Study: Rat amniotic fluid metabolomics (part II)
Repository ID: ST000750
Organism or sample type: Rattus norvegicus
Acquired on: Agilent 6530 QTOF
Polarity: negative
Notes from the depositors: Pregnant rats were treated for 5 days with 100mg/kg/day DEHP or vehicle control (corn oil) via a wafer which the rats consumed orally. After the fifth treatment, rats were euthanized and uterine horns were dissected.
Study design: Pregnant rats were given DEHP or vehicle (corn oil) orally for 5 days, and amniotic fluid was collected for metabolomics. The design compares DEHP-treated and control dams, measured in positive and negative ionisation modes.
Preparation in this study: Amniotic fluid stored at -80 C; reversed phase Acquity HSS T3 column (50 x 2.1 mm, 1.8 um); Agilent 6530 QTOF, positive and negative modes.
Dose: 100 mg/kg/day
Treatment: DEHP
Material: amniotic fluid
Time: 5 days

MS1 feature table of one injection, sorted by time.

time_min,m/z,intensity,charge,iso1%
25.77,395.388,8.8e2,-,-
25.78,776.560,1.0e3,1,60
25.79,287.836,1.2e3,-,-
25.80,218.957,1.3e3,-,-
25.81,138.894,1.5e3,-,-
25.81,184.903,1.1e3,-,-
25.81,189.916,1.0e3,-,-
25.83,166.924,1.5e3,-,-
25.83,285.877,1.4e3,-,-
25.84,270.853,8.8e2,-,-
25.84,291.786,8.7e2,-,-
25.84,233.860,9.2e2,-,-
25.84,268.854,9.0e2,-,-
25.85,137.893,9.7e2,-,-
25.87,219.836,1.1e3,-,-
25.87,508.873,1.0e3,-,-
25.88,174.876,9.7e2,-,-
25.88,180.973,9.3e2,-,-
25.92,287.837,1.4e3,-,-
25.93,282.882,8.7e2,-,-
25.94,218.960,1.4e3,-,-
25.94,215.872,8.7e2,-,-
25.94,914.605,2.4e3,1,66
25.94,828.660,1.8e3,1,71
25.95,304.913,2.0e3,-,-
25.95,232.913,1.2e3,-,-
25.96,818.632,1.9e3,1,50
25.96,819.632,1.2e3,-,-
25.96,298.861,1.1e3,-,-
25.96,269.839,1.1e3,-,-
25.96,246.888,1.0e3,-,-
25.96,289.829,9.5e2,-,-
25.97,440.888,1.4e3,-,-
26.01,724.520,1.2e3,1,62
26.05,222.840,1.0e3,-,-
26.06,183.856,2.8e3,-,-
26.06,184.909,1.3e3,-,-
26.07,260.901,1.6e3,-,-
26.07,855.675,1.2e3,-,-
26.07,289.833,1.1e3,-,-
